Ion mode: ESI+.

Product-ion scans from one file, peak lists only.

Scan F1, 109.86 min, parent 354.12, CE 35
m/z, 相対強度
283.24, 463
309.95, 441
312.94, 734
329.03, 371
331.01, 497
335.27, 1000
336.24, 626
337.18, 507
345.05, 423
353.86, 614

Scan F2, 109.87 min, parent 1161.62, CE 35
m/z, 相対強度
766.31, 422
836.89, 406
846.36, 362
934.19, 974
981.59, 563
1015.38, 594
1071.96, 432
1079.75, 541
1081.48, 553
1144.03, 1000

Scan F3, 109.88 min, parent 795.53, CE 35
m/z, 相対強度
379.87, 226
658.16, 187
710.02, 166
714.61, 193
775.29, 335
776.60, 158
777.51, 298
780.19, 1000
781.21, 174
782.54, 253

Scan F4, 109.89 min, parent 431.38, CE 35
m/z, 相対強度
208.94, 225
318.82, 547
321.03, 899
343.29, 340
358.13, 172
358.94, 318
360.68, 1000
387.01, 172
413.10, 511
414.16, 182

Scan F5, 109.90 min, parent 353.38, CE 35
m/z, 相対強度
171.04, 235
275.01, 245
283.23, 328
308.92, 315
311.10, 267
312.13, 277
329.93, 597
335.20, 1000
336.07, 206
342.77, 305

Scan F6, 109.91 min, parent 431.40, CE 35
m/z, 相対強度
318.98, 523
320.86, 1000
343.33, 267
358.67, 200
359.78, 280
360.76, 562
387.14, 151
413.19, 787
414.30, 191
431.25, 120

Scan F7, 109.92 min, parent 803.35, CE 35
m/z, 相対強度
711.16, 224
740.85, 214
783.27, 274
785.15, 562
786.27, 359
787.49, 559
788.48, 1000
789.50, 283
790.42, 495
791.34, 218

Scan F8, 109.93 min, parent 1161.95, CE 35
m/z, 相対強度
525.58, 314
587.66, 469
670.54, 796
944.61, 829
989.00, 572
1075.53, 506
1142.91, 1000
1144.19, 616
1145.35, 974
1148.98, 882

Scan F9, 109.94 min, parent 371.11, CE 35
m/z, 相対強度
242.47, 197
243.15, 168
295.01, 213
307.16, 204
347.50, 239
352.22, 181
353.27, 1000
364.73, 442
365.72, 159
370.87, 832

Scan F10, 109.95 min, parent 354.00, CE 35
m/z, 相対強度
146.97, 132
152.86, 148
171.05, 416
189.03, 278
283.27, 162
311.98, 83
312.97, 83
335.18, 1000
336.04, 234
353.88, 95

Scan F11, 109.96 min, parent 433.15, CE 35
m/z, 相対強度
215.19, 310
320.97, 1000
322.38, 361
360.83, 543
378.52, 385
407.43, 429
414.67, 782
415.42, 366
416.36, 556
420.56, 690

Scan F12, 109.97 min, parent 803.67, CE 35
m/z, 相対強度
589.57, 87
758.99, 71
783.33, 105
785.19, 131
786.04, 375
787.15, 81
788.60, 1000
789.64, 210
791.02, 72
791.79, 155

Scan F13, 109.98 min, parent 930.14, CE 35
m/z, 相対強度
439.48, 399
492.25, 422
631.56, 552
741.98, 512
848.81, 556
857.58, 510
867.68, 557
888.20, 467
911.65, 1000
912.75, 597

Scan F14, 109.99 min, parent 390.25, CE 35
m/z, 相対強度
247.82, 262
261.96, 501
318.15, 256
330.36, 341
332.06, 394
333.99, 389
345.98, 331
349.07, 227
366.57, 560
372.37, 1000

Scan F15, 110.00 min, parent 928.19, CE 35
m/z, 相対強度
697.14, 212
758.52, 296
762.34, 300
780.47, 555
819.04, 219
837.24, 223
854.76, 1000
858.85, 458
859.47, 242
911.99, 351

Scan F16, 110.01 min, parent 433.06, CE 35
m/z, 相対強度
320.08, 202
321.01, 298
322.75, 258
344.09, 136
389.65, 166
406.90, 158
414.60, 235
415.32, 1000
423.35, 123
424.05, 188

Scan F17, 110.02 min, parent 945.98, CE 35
m/z, 相対強度
756.42, 333
780.59, 502
925.79, 338
927.08, 389
928.23, 853
929.85, 1000
930.55, 677
931.37, 257
932.44, 860
933.50, 448

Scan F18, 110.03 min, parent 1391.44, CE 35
m/z, 相対強度
951.14, 180
1045.74, 167
1120.65, 167
1193.00, 158
1201.62, 1000
1202.44, 542
1224.59, 154
1312.15, 226
1316.42, 300
1321.11, 141

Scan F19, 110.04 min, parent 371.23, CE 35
m/z, 相対強度
259.13, 277
311.12, 268
315.06, 167
335.33, 406
347.81, 267
353.04, 1000
355.24, 201
356.50, 169
361.65, 222
362.62, 169

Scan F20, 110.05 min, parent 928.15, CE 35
m/z, 相対強度
758.77, 502
762.43, 819
771.41, 633
780.54, 824
781.29, 227
849.81, 445
854.01, 433
854.69, 1000
858.97, 667
908.46, 457

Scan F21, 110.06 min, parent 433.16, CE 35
m/z, 相対強度
210.82, 284
320.38, 426
320.99, 1000
322.97, 875
363.99, 388
374.91, 534
407.57, 281
415.28, 551
416.25, 896
433.02, 343

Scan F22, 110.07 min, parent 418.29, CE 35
m/z, 相対強度
266.84, 165
344.04, 120
347.02, 154
358.22, 147
362.06, 125
377.12, 122
394.78, 161
400.37, 1000
401.21, 875
402.05, 113

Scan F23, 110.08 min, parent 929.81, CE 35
m/z, 相対強度
555.63, 224
707.72, 285
731.95, 364
773.17, 426
778.01, 287
780.86, 635
855.93, 1000
886.56, 252
911.75, 524
914.99, 356

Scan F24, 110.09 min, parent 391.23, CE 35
m/z, 相対強度
263.13, 455
303.75, 344
333.06, 380
347.05, 395
349.88, 443
351.10, 340
367.90, 359
373.07, 1000
374.14, 486
390.86, 800

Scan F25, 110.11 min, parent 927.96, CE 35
m/z, 相対強度
514.38, 683
739.23, 495
771.57, 548
779.77, 802
812.36, 423
854.16, 635
855.27, 1000
859.11, 543
912.13, 500
915.82, 453

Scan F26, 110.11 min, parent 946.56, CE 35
m/z, 相対強度
780.33, 315
863.31, 115
927.05, 109
928.12, 325
928.89, 1000
930.08, 218
930.92, 218
931.76, 315
932.70, 626
933.71, 277

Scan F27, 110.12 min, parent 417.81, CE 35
m/z, 相対強度
118.84, 551
119.88, 381
297.26, 352
358.00, 463
361.22, 401
372.08, 447
375.56, 433
399.26, 981
400.26, 1000
417.78, 488

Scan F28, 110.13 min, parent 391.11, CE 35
m/z, 相対強度
263.25, 435
328.85, 394
330.26, 411
346.90, 637
349.53, 444
372.18, 1000
373.18, 641
375.68, 417
384.03, 406
391.05, 546

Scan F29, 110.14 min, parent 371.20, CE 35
m/z, 相対強度
221.05, 158
327.46, 234
329.80, 158
335.25, 220
345.73, 152
347.84, 323
352.58, 528
353.32, 1000
355.16, 221
370.86, 952

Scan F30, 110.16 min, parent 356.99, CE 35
m/z, 相対強度
268.73, 231
278.24, 235
284.82, 390
286.10, 388
286.92, 546
296.16, 1000
338.25, 296
339.18, 243
345.35, 231
356.78, 503

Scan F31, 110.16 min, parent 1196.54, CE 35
m/z, 相対強度
460.51, 494
642.48, 186
653.68, 540
756.80, 570
889.34, 162
947.85, 554
959.02, 1000
968.84, 368
1070.77, 841
1183.26, 722

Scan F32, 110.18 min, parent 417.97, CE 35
m/z, 相対強度
118.97, 550
119.99, 554
299.24, 366
343.74, 503
357.90, 586
361.10, 426
374.20, 394
399.34, 458
400.32, 1000
408.78, 366

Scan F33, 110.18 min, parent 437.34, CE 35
m/z, 相対強度
229.23, 13
249.06, 30
259.11, 14
263.18, 14
303.10, 1000
317.23, 29
346.78, 12
377.30, 17
393.21, 12
408.51, 15

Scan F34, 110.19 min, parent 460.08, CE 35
m/z, 相対強度
345.59, 264
396.66, 446
399.53, 248
415.12, 624
436.86, 340
441.45, 1000
442.23, 794
443.25, 223
451.03, 222
459.96, 336

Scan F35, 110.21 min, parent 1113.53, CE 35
m/z, 相対強度
932.77, 354
933.71, 321
951.16, 309
952.02, 472
953.88, 365
959.10, 887
960.04, 1000
1045.99, 432
1047.98, 363
1050.08, 670

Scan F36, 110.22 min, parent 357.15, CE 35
m/z, 相対強度
268.99, 269
285.03, 428
286.91, 1000
296.25, 443
297.07, 220
301.11, 279
312.81, 263
328.91, 386
339.04, 415
356.75, 304

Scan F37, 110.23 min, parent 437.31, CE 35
m/z, 相対強度
230.91, 16
249.19, 36
259.09, 13
263.14, 23
273.11, 14
303.18, 1000
324.80, 17
377.27, 27
409.09, 14
419.12, 36

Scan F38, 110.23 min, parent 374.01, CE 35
m/z, 相対強度
247.12, 130
317.16, 1000
330.18, 188
331.23, 120
350.84, 214
355.23, 330
356.17, 406
356.92, 214
364.07, 190
374.21, 235

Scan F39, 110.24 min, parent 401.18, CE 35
m/z, 相対強度
265.06, 692
284.55, 121
340.37, 122
357.13, 111
377.82, 149
382.62, 203
383.33, 1000
385.09, 115
386.14, 76
391.84, 108

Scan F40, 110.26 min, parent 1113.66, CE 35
m/z, 相対強度
836.87, 356
932.68, 378
951.52, 432
952.47, 352
959.29, 1000
960.05, 805
966.88, 367
1045.80, 464
1048.08, 431
1049.96, 505

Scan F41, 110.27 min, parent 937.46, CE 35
m/z, 相対強度
757.89, 41
780.82, 149
872.87, 43
917.11, 100
917.73, 45
918.73, 101
919.74, 1000
920.96, 118
921.99, 321
923.63, 164

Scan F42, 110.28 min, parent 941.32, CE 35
m/z, 相対強度
757.82, 166
794.29, 295
876.59, 149
921.71, 225
923.63, 1000
924.54, 224
925.62, 374
926.43, 437
927.54, 595
928.24, 474

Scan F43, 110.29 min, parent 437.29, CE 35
m/z, 相対強度
229.17, 16
249.21, 30
259.06, 16
263.07, 16
303.07, 1000
317.06, 11
363.25, 11
377.28, 12
408.92, 26
419.06, 22

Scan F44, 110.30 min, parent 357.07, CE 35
m/z, 相対強度
269.02, 344
278.11, 264
284.98, 399
286.92, 1000
296.21, 889
314.29, 166
328.94, 240
338.39, 339
339.21, 207
356.67, 428

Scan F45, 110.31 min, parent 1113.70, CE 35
m/z, 相対強度
836.98, 365
878.47, 328
932.71, 480
951.59, 396
954.11, 421
959.45, 1000
960.05, 587
966.81, 472
1045.56, 373
1049.84, 538

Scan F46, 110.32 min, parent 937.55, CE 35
m/z, 相対強度
780.35, 85
781.30, 58
872.95, 55
917.23, 46
919.83, 1000
921.06, 92
921.68, 58
922.37, 88
923.73, 87
925.78, 43

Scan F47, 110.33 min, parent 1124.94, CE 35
m/z, 相対強度
836.99, 377
959.91, 448
978.29, 485
1010.36, 392
1053.95, 345
1105.65, 438
1106.51, 499
1108.28, 1000
1111.00, 508
1111.99, 456

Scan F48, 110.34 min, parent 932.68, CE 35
m/z, 相対強度
758.57, 196
776.22, 193
794.05, 250
794.73, 208
854.36, 417
865.74, 218
914.84, 1000
915.90, 363
917.57, 194
918.99, 245

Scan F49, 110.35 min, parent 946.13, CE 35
m/z, 相対強度
780.10, 204
781.01, 180
878.93, 179
926.39, 368
927.80, 589
928.63, 915
929.46, 370
930.44, 655
931.11, 1000
932.79, 700

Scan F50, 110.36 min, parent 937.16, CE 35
m/z, 相対強度
781.08, 103
872.47, 70
916.54, 56
917.24, 46
917.96, 67
919.57, 1000
920.57, 67
921.64, 298
922.46, 102
923.65, 95

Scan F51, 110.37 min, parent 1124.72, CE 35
m/z, 相対強度
932.50, 243
959.13, 262
959.91, 252
978.90, 202
1061.55, 218
1104.67, 352
1106.33, 539
1107.33, 198
1108.10, 1000
1111.61, 289

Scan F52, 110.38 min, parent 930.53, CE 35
m/z, 相対強度
656.27, 469
758.78, 622
807.65, 578
843.82, 796
854.34, 661
859.42, 547
862.43, 698
910.91, 616
912.54, 1000
915.47, 527

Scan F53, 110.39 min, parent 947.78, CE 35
m/z, 相対強度
760.65, 35
780.54, 73
792.28, 33
878.80, 46
886.85, 101
927.67, 95
929.84, 1000
932.04, 170
934.18, 168
934.97, 56

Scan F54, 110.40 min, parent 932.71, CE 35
m/z, 相対強度
758.46, 232
780.27, 249
793.93, 663
854.61, 455
914.09, 1000
914.82, 962
915.72, 905
916.80, 770
919.24, 238
921.04, 284

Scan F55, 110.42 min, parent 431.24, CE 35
m/z, 相対強度
318.97, 621
320.99, 927
341.00, 143
342.92, 278
359.20, 130
360.78, 696
389.94, 229
407.66, 132
413.05, 1000
414.14, 182

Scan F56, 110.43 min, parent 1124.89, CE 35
m/z, 相対強度
932.67, 387
958.99, 566
1061.58, 403
1104.62, 518
1106.07, 938
1106.99, 865
1108.20, 1000
1109.30, 626
1111.18, 426
1111.91, 463

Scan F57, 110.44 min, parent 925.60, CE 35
m/z, 相対強度
350.42, 517
535.65, 617
542.85, 817
593.72, 607
772.52, 524
794.64, 339
815.85, 1000
880.54, 500
905.70, 670
908.54, 382

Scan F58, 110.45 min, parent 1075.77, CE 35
m/z, 相対強度
707.30, 321
849.03, 327
895.91, 344
898.22, 331
1004.40, 400
1011.79, 988
1056.86, 1000
1059.51, 455
1060.52, 351
1061.17, 477

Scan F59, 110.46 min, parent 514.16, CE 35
m/z, 相対強度
206.05, 448
248.06, 255
260.13, 156
274.10, 436
303.89, 215
334.14, 401
379.94, 1000
453.96, 722
471.98, 153
496.17, 299

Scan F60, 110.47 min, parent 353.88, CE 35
m/z, 相対強度
146.95, 103
153.03, 245
164.95, 61
170.94, 320
188.92, 250
283.17, 178
329.75, 68
335.13, 1000
336.24, 75
353.98, 73

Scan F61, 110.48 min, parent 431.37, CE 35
m/z, 相対強度
318.95, 568
321.04, 1000
341.13, 201
343.17, 375
359.67, 210
360.73, 735
364.10, 170
407.68, 214
413.15, 823
414.09, 295

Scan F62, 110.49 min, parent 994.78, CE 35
m/z, 相対強度
712.48, 511
737.26, 444
830.53, 431
844.72, 392
853.67, 514
917.94, 583
925.65, 403
955.63, 1000
977.55, 412
979.56, 499

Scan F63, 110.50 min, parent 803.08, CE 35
m/z, 相対強度
547.06, 404
564.74, 256
714.55, 229
721.80, 259
785.47, 274
787.56, 305
788.23, 430
789.83, 396
791.43, 1000
795.25, 216

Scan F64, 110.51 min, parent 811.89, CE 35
m/z, 相対強度
631.78, 424
681.08, 443
693.76, 528
703.61, 517
791.88, 750
792.73, 728
793.59, 675
794.41, 819
796.20, 457
797.20, 1000

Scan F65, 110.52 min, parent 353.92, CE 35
m/z, 相対強度
152.93, 214
170.96, 339
188.96, 224
283.44, 94
312.10, 103
313.09, 77
330.79, 75
335.24, 1000
336.36, 68
353.87, 102

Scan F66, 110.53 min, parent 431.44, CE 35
m/z, 相対強度
208.85, 146
318.98, 385
320.88, 1000
343.02, 293
360.19, 153
360.86, 430
370.91, 146
390.13, 134
413.12, 724
414.15, 223

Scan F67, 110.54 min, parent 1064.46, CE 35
m/z, 相対強度
515.39, 412
728.17, 341
837.18, 552
866.09, 429
977.15, 856
990.39, 817
999.78, 655
1004.20, 1000
1007.16, 382
1044.30, 742

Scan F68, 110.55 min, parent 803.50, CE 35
m/z, 相対強度
331.12, 217
496.73, 456
560.99, 381
602.37, 325
711.26, 259
735.12, 277
744.25, 210
788.74, 1000
790.19, 335
791.07, 277

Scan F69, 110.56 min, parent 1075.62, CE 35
m/z, 相対強度
999.42, 256
1001.78, 164
1008.91, 224
1012.69, 234
1056.61, 1000
1057.44, 626
1059.23, 498
1060.26, 328
1062.26, 405
1064.04, 181

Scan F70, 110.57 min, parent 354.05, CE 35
m/z, 相対強度
153.17, 185
171.02, 367
189.09, 351
283.38, 197
313.01, 196
335.23, 1000
336.17, 437
337.37, 213
344.71, 195
354.21, 204

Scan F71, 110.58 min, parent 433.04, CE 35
m/z, 相対強度
319.01, 175
321.08, 356
323.06, 355
342.19, 108
388.26, 189
389.38, 141
405.01, 110
406.72, 90
414.69, 539
415.31, 1000

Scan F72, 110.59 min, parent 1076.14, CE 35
m/z, 相対強度
767.54, 204
890.38, 157
900.27, 200
1006.63, 319
1056.98, 255
1060.23, 981
1061.23, 362
1062.21, 228
1063.13, 1000
1063.77, 168

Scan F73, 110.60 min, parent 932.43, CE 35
m/z, 相対強度
393.74, 242
780.80, 219
809.87, 236
856.37, 197
871.45, 196
912.41, 200
914.67, 1000
915.58, 397
916.57, 400
918.11, 451

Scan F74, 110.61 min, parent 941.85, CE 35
m/z, 相対強度
403.67, 71
765.76, 72
794.13, 119
811.59, 66
827.84, 106
921.82, 71
923.35, 207
924.31, 1000
925.61, 307
926.54, 577

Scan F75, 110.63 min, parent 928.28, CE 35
m/z, 相対強度
708.51, 590
718.47, 604
758.52, 534
781.16, 602
858.76, 765
864.91, 958
883.89, 693
911.37, 516
915.79, 1000
916.46, 478

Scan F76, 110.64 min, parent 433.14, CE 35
m/z, 相対強度
320.89, 771
322.96, 917
343.04, 302
361.13, 410
377.09, 304
388.75, 365
414.55, 1000
415.29, 726
423.79, 259
433.28, 538

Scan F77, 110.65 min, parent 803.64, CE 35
m/z, 相対強度
482.25, 164
551.46, 197
696.03, 179
711.69, 171
723.55, 179
785.58, 170
786.44, 783
788.27, 1000
790.48, 238
792.11, 198

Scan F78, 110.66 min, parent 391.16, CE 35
m/z, 相対強度
327.17, 393
346.36, 385
347.23, 317
348.13, 468
367.90, 538
372.40, 405
373.36, 792
375.65, 295
381.96, 413
390.85, 1000

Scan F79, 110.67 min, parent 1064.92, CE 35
m/z, 相対強度
515.51, 251
653.29, 222
911.38, 488
940.99, 345
986.10, 277
993.98, 1000
994.94, 574
999.16, 398
1020.55, 226
1048.70, 446

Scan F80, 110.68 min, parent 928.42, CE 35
m/z, 相対強度
379.81, 577
602.37, 442
697.46, 412
758.65, 521
760.79, 449
772.08, 615
780.21, 1000
858.66, 615
859.78, 461
909.01, 498

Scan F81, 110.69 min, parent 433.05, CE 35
m/z, 相対強度
318.90, 66
321.00, 169
323.06, 150
361.11, 70
362.57, 98
388.50, 60
391.64, 75
414.98, 1000
423.82, 115
432.73, 90

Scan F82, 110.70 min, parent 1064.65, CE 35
m/z, 相対強度
515.46, 333
521.65, 345
835.37, 818
873.44, 404
897.33, 647
898.20, 691
973.59, 1000
989.89, 532
999.94, 635
1047.61, 459

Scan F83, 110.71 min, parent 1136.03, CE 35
m/z, 相対強度
951.89, 268
959.03, 470
972.03, 273
980.61, 407
998.03, 307
1048.13, 298
1064.27, 519
1117.06, 1000
1118.56, 669
1122.68, 463

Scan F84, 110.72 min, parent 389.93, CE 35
m/z, 相対強度
261.05, 241
262.16, 343
316.13, 249
318.18, 243
329.15, 275
331.39, 239
332.79, 230
371.24, 1000
372.34, 651
380.53, 292

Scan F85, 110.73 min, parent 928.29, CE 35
m/z, 相対強度
659.55, 351
714.46, 400
763.11, 265
772.20, 385
780.36, 293
781.99, 491
854.88, 679
857.38, 352
859.86, 458
911.83, 1000

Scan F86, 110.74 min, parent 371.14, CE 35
m/z, 相対強度
296.78, 351
307.30, 347
327.10, 722
329.87, 364
347.95, 435
352.41, 1000
353.38, 858
355.01, 606
365.25, 360
370.90, 937

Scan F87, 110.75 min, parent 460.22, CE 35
m/z, 相対強度
396.20, 122
415.18, 1000
416.06, 150
418.11, 103
441.85, 327
443.25, 125
445.75, 157
450.71, 249
451.53, 175
460.02, 177

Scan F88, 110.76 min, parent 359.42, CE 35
m/z, 相対強度
283.27, 210
288.35, 229
289.07, 222
298.93, 1000
314.87, 328
316.79, 226
318.05, 282
335.64, 303
341.25, 920
350.26, 281

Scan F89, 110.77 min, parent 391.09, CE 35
m/z, 相対強度
243.07, 378
263.05, 374
317.03, 243
317.90, 224
346.75, 524
347.93, 288
365.99, 204
372.21, 297
373.24, 1000
381.97, 818

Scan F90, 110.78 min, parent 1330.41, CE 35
m/z, 相対強度
1120.88, 69
1214.72, 165
1239.02, 60
1243.46, 223
1255.20, 56
1257.88, 126
1259.12, 72
1259.95, 98
1264.23, 1000
1316.21, 63

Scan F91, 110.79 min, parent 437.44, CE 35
m/z, 相対強度
255.16, 10
259.11, 21
263.14, 16
273.00, 33
303.15, 1000
304.24, 15
373.30, 11
377.18, 12
419.31, 18

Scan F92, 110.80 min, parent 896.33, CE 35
m/z, 相対強度
480.58, 293
544.16, 522
646.04, 461
653.49, 239
775.01, 251
811.03, 349
833.16, 318
879.69, 328
881.81, 769
883.86, 1000

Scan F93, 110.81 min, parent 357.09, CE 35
m/z, 相対強度
269.04, 554
284.91, 266
285.97, 286
286.99, 1000
296.18, 704
313.14, 364
334.68, 220
338.73, 441
340.04, 264
356.79, 769

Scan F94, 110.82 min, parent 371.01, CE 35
m/z, 相対強度
299.24, 196
309.94, 260
314.58, 205
327.52, 264
328.94, 189
347.61, 187
352.19, 1000
353.25, 285
355.22, 222
370.84, 303

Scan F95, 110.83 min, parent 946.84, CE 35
m/z, 相対強度
658.10, 98
711.19, 90
779.67, 91
878.65, 262
885.15, 127
929.14, 1000
929.76, 155
931.83, 423
932.92, 144
933.87, 124

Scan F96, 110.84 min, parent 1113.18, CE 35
m/z, 相対強度
836.73, 390
878.47, 310
890.67, 291
951.54, 459
952.90, 305
959.20, 486
960.02, 1000
1000.15, 305
1045.75, 350
1050.04, 798

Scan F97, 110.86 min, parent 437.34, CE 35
m/z, 相対強度
169.01, 11
229.07, 17
259.06, 21
273.17, 52
303.15, 1000
346.91, 14
377.06, 23
419.24, 15

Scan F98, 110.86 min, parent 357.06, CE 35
m/z, 相対強度
278.25, 155
284.85, 152
286.33, 234
287.04, 1000
296.11, 691
297.18, 230
338.14, 210
339.25, 236
351.64, 227
356.88, 489

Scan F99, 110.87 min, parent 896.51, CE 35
m/z, 相対強度
535.95, 254
669.78, 216
783.39, 337
877.23, 562
878.01, 1000
879.75, 952
881.96, 524
883.48, 708
884.91, 160
888.74, 181

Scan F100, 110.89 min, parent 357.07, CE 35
m/z, 相対強度
269.02, 222
278.32, 365
286.27, 392
286.97, 1000
295.42, 233
296.35, 878
313.02, 325
338.19, 354
339.21, 467
356.69, 302

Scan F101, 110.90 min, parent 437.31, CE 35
m/z, 相対強度
168.93, 12
259.16, 13
263.22, 18
273.13, 59
303.11, 1000
304.24, 25
347.00, 11
377.25, 35
419.15, 32
427.77, 19

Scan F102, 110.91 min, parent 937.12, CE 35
m/z, 相対強度
780.74, 752
846.00, 250
870.18, 215
893.17, 304
917.36, 623
919.74, 1000
920.72, 202
921.91, 388
924.02, 255
924.91, 313

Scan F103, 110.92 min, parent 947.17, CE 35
m/z, 相対強度
771.65, 78
816.57, 77
854.14, 183
878.43, 106
882.73, 248
903.50, 79
927.23, 100
929.57, 1000
932.06, 100
934.11, 128

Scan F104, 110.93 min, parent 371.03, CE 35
m/z, 相対強度
300.56, 218
314.12, 177
325.30, 203
327.27, 310
329.20, 213
347.74, 258
352.15, 1000
353.10, 479
355.20, 388
371.00, 191

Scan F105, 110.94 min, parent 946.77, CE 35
m/z, 相対強度
748.25, 47
815.42, 41
836.65, 84
862.03, 87
883.16, 48
926.72, 185
929.12, 1000
929.80, 68
931.08, 171
933.78, 175

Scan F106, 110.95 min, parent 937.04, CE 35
m/z, 相対強度
780.23, 81
781.18, 91
868.96, 88
917.43, 126
918.81, 181
919.51, 1000
920.99, 478
921.92, 256
922.74, 151
923.80, 251

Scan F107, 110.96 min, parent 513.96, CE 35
m/z, 相対強度
259.96, 146
274.03, 208
334.07, 215
379.11, 251
380.10, 1000
453.31, 199
454.18, 297
468.24, 339
495.31, 210
496.24, 148

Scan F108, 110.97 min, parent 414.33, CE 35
m/z, 相対強度
326.41, 193
344.31, 226
344.98, 920
352.03, 271
370.07, 235
370.94, 452
375.72, 347
390.56, 333
396.25, 1000
397.30, 627

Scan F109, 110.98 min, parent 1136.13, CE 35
m/z, 相対強度
930.45, 217
951.04, 321
958.94, 466
980.48, 215
1009.91, 241
1075.25, 365
1117.99, 1000
1119.64, 472
1120.54, 200
1123.34, 271

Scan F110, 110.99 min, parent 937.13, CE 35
m/z, 相対強度
722.80, 53
780.08, 162
858.23, 55
918.10, 65
919.58, 1000
920.60, 210
921.40, 88
923.29, 175
924.47, 64
927.36, 59

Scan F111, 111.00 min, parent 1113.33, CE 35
m/z, 相対強度
836.92, 258
845.55, 292
951.40, 362
952.32, 340
959.27, 1000
960.06, 663
967.01, 272
1049.38, 449
1050.32, 352
1053.74, 273

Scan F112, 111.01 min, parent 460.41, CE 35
m/z, 相対強度
281.23, 44
295.11, 59
332.28, 31
397.25, 65
400.47, 37
415.23, 1000
416.15, 51
432.42, 48
442.25, 194
443.41, 34

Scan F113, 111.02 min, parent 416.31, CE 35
m/z, 相対強度
118.85, 1000
119.99, 388
126.92, 101
133.02, 183
277.03, 151
278.08, 90
279.18, 81
295.14, 343
296.09, 184
398.17, 88

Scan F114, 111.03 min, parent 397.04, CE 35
m/z, 相対強度
118.97, 1000
263.17, 130
320.95, 79
321.91, 135
336.28, 200
340.07, 90
353.19, 177
378.19, 105
379.21, 531
396.81, 77

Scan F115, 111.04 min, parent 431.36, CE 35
m/z, 相対強度
318.92, 609
320.93, 1000
343.00, 612
359.33, 288
360.84, 813
374.83, 228
388.19, 181
413.07, 408
422.38, 152
428.64, 270

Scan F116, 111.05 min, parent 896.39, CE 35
m/z, 相対強度
766.14, 275
814.49, 396
823.83, 259
830.26, 279
831.30, 305
877.09, 542
878.47, 1000
879.57, 421
880.87, 296
882.69, 703

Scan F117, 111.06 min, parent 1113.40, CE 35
m/z, 相対強度
664.50, 467
758.67, 489
932.72, 545
951.38, 525
953.78, 570
959.14, 1000
960.01, 926
967.18, 426
1050.19, 532
1093.11, 433

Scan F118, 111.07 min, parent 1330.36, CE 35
m/z, 相対強度
1201.61, 337
1214.56, 264
1215.39, 188
1243.53, 545
1250.98, 186
1255.23, 186
1257.73, 249
1259.85, 377
1263.88, 907
1264.51, 1000
